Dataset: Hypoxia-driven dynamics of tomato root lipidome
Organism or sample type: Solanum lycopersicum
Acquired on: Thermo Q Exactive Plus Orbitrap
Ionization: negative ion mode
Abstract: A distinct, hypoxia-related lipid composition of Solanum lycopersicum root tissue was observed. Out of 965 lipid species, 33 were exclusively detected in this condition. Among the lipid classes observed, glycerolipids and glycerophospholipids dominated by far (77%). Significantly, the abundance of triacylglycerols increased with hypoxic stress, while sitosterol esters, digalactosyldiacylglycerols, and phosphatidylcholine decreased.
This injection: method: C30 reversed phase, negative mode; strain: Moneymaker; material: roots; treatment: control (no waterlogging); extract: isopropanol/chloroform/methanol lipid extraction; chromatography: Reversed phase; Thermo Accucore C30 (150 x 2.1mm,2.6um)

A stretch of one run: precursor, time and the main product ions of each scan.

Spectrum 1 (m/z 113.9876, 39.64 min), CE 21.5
mass/charge	RA
68.9942	717
69.9976	581
70.0499	52
71.0470	182
97.9298	999
113.9878	108

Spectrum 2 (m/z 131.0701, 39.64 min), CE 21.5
mass/charge	RA
59.0123	31
70.8963	55
70.9005	103
85.0643	96
87.0437	329
93.1107	28
98.9379	71
99.9243	242
113.9249	999
131.0701	171

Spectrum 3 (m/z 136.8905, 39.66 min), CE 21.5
mass/charge	RA
69.9828	26
69.9871	43
93.0331	52
105.9401	7
136.8905	999

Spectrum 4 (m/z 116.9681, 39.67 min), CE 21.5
mass/charge	RA
70.0572	93
99.9243	999
100.9245	191
116.9710	51

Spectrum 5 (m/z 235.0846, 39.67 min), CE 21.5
mass/charge	RA
55.9019	105
56.9359	112
76.0299	113
90.9323	172
103.9186	257
134.8938	618
145.0156	392
146.9588	319
184.0634	157
199.8503	999
200.8501	181

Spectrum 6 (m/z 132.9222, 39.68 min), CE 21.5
mass/charge	RA
100.9321	92
115.9193	999
116.9195	45
132.9221	183

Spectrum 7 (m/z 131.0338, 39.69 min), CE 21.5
mass/charge	RA
59.0123	26
59.9067	28
69.0329	35
85.0645	65
87.0436	374
98.9377	68
99.9241	207
113.0233	48
113.9249	999
131.0339	133

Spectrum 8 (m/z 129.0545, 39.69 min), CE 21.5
mass/charge	RA
53.0357	139
58.0251	165
76.8718	160
84.9837	260
85.0278	796
99.9245	999
101.0229	319
129.0545	514

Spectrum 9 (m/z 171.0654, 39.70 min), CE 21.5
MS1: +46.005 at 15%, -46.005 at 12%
mass/charge	RA
109.0643	122
109.8874	69
111.0797	114
127.0752	999
127.1116	184
139.9342	69
171.0659	373

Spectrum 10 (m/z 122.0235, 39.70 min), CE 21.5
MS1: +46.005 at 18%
mass/charge	RA
53.3121	55
63.7932	59
70.8068	194
70.8110	124
76.5428	57
94.0283	395
122.0235	999

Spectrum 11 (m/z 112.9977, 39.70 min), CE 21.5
mass/charge	RA
68.9942	999

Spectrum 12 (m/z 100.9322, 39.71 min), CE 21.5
mass/charge	RA
99.9243	268
100.9016	5
100.9245	189
100.9321	999
100.9663	7

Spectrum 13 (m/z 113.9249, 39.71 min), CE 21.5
mass/charge	RA
52.9720	5
62.8951	5
68.9943	98
69.9976	91
70.0366	7
97.9298	113
113.9249	999

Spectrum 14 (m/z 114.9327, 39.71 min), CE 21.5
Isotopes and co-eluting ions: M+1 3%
mass/charge	RA
68.9942	40
71.0697	45
97.9299	112
99.9243	926
114.9327	999

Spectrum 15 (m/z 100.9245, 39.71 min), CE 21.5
mass/charge	RA
99.9243	285
100.8987	7
100.9247	205
100.9321	999
100.9687	5

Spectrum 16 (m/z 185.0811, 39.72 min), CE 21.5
mass/charge	RA
50.9477	59
99.9243	142
113.0603	50
123.0803	90
125.0955	193
138.8903	63
140.8988	327
141.0909	999
156.8938	529
185.0811	643

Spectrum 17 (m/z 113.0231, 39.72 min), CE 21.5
mass/charge	RA
68.9942	999

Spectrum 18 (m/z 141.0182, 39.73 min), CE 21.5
mass/charge	RA
52.0556	367
71.0696	459
71.0750	999
71.0784	735
97.0288	404
105.0422	322
141.0186	602

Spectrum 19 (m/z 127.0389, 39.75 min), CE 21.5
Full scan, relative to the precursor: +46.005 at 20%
mass/charge	RA
55.0551	119
70.0498	999
83.0488	372
127.0389	297

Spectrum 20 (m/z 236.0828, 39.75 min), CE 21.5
mass/charge	RA
65.0733	146
87.9238	159
91.9301	233
103.9187	587
141.9332	131
145.9292	166
174.0085	336
176.0242	758
178.0403	999
199.8491	187
200.8509	348
236.0849	268

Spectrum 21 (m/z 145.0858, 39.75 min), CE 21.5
mass/charge	RA
99.9243	43
100.9322	372
101.9323	38
115.9194	999
116.9194	108
116.9273	40

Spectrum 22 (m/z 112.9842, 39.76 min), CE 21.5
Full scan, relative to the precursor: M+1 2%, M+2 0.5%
mass/charge	RA
68.9942	999
112.9843	89

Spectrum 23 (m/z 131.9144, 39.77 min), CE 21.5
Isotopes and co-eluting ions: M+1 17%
mass/charge	RA
70.0506	38
99.9243	64
100.9322	57
115.9194	999

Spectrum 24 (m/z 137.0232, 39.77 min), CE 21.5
mass/charge	RA
93.0331	999
137.0232	865

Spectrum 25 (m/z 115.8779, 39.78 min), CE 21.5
mass/charge	RA
70.4592	130
99.9243	999
115.8807	59

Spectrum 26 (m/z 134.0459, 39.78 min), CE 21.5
mass/charge	RA
71.0178	41
99.9245	23
101.9324	67
116.9195	999
117.9172	143
134.0459	247

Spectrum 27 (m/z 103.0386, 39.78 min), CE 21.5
mass/charge	RA
57.0331	999
59.0122	192
60.0663	128
83.9499	120
99.9242	555
100.9244	749
103.0385	917

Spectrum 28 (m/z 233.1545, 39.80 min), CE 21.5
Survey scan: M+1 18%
mass/charge	RA
66.9042	9
83.0490	11
84.0311	11
188.9423	16
233.1543	999

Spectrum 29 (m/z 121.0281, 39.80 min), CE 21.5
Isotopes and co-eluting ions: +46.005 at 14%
mass/charge	RA
59.6346	30
70.3910	233
94.0283	89
102.6204	26
121.0282	999

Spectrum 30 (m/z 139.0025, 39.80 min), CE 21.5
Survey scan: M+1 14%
mass/charge	RA
83.9668	140
95.0126	186
111.0076	961
139.0028	999

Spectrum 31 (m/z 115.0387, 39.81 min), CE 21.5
mass/charge	RA
68.9942	26
71.0745	27
97.9299	80
99.9243	999

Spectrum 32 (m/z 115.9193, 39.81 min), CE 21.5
mass/charge	RA
70.9322	15
99.9244	110
115.9194	999

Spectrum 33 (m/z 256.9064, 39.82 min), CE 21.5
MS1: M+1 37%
mass/charge	RA
198.8638	999
210.9500	37

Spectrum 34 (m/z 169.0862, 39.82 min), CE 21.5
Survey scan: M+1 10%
mass/charge	RA
69.0331	38
71.0487	94
79.9505	33
123.0802	38
125.0596	58
125.0959	999
169.0862	465

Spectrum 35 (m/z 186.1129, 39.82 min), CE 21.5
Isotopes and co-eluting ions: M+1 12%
mass/charge	RA
52.9599	20
97.0645	37
125.0959	746
142.8972	68
144.0822	23
158.8918	89
186.1128	999

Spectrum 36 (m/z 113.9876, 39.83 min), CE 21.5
mass/charge	RA
68.9942	646
69.9976	644
70.0283	58
70.9653	241
97.9299	999
108.9274	53
113.9876	76

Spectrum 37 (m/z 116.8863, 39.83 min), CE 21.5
mass/charge	RA
99.9244	999
100.9244	181

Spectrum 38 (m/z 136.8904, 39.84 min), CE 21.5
mass/charge	RA
57.9818	10
93.0333	81
119.1404	12
136.8905	999

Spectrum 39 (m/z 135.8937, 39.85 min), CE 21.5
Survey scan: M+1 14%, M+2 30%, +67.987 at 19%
mass/charge	RA
93.0330	24
99.9244	55
133.9288	17
135.8935	999

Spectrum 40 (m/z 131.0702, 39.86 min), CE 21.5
mass/charge	RA
55.9948	24
85.0644	110
87.0438	275
98.9378	54
99.9244	173
113.0228	39
113.9249	999
131.0704	105

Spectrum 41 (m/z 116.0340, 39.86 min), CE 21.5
mass/charge	RA
71.0471	36
99.9244	999
100.9245	42

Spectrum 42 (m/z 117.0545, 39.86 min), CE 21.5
mass/charge	RA
99.9244	999
100.9245	163

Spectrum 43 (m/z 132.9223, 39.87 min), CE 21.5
mass/charge	RA
100.9322	96
115.9194	999
116.9197	41
132.9222	190

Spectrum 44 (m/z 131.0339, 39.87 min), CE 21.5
mass/charge	RA
59.0122	34
61.8931	31
64.0843	28
70.9284	134
70.9327	71
81.9250	28
85.0645	87
87.0436	244
98.9377	48
99.9244	288
113.9249	999
131.0337	135

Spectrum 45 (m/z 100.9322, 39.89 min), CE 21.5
mass/charge	RA
99.9244	265
100.9021	5
100.9246	189
100.9321	999
100.9657	7

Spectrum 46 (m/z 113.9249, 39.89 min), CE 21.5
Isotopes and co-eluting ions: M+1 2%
mass/charge	RA
65.0164	6
68.9943	95
69.9976	78
97.9299	121
113.9249	999

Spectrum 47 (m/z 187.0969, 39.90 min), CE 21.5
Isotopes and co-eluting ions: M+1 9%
mass/charge	RA
71.0695	54
115.0382	12
115.9194	14
116.9272	13
123.0802	12
125.0959	439
126.0991	17
142.8970	44
143.0702	14
143.1068	13
143.8978	45
158.8919	62
159.8929	90
169.0860	24
187.0968	999

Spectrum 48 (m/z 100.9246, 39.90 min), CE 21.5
mass/charge	RA
99.9244	291
100.9247	216
100.9322	999
100.9673	6

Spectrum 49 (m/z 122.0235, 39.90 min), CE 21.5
mass/charge	RA
54.0138	50
94.0285	435
95.0126	61
122.0234	999

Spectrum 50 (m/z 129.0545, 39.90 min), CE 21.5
mass/charge	RA
62.9789	152
66.0397	159
84.9372	249
84.9836	303
85.0281	810
99.9243	999
101.0164	195
101.0227	371
129.0549	355

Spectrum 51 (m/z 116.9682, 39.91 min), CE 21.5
mass/charge	RA
99.9244	999
100.9245	169
116.9673	56

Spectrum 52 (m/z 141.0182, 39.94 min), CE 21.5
mass/charge	RA
61.4443	188
70.2581	207
70.9494	999
73.6548	211
90.2731	222
90.5323	190
97.8277	185
141.0188	366

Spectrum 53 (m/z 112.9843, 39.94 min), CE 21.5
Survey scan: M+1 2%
mass/charge	RA
68.9943	999
112.9842	93

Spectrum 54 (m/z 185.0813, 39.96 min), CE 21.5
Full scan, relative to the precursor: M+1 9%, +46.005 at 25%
mass/charge	RA
97.0644	92
99.9245	137
123.0805	130
123.9110	55
125.0960	281
140.8990	311
141.0549	79
141.0910	999
156.8938	378
185.0813	548

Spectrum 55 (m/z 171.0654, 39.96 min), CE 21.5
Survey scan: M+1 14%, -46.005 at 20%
mass/charge	RA
59.0123	70
69.8952	631
71.0488	64
95.0554	64
99.0794	84
109.0646	133
111.0802	73
127.0752	999
127.1115	157
136.0123	71
171.0654	304

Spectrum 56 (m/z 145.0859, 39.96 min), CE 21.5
mass/charge	RA
83.0488	24
99.9245	55
100.9322	864
101.9324	69
115.9194	999
116.9195	104
116.9274	48

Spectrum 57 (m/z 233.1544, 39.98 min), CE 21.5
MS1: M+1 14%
mass/charge	RA
73.1071	10
75.9514	10
97.0644	11
141.1716	12
159.0657	19
162.8497	11
186.9451	11
188.9411	32
193.9581	11
233.1542	999

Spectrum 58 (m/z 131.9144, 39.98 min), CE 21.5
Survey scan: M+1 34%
mass/charge	RA
70.0511	40
99.9243	62
100.9322	67
115.9194	999

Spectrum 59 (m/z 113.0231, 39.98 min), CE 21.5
mass/charge	RA
68.9942	999

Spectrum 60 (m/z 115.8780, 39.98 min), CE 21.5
mass/charge	RA
70.0509	182
99.9243	999
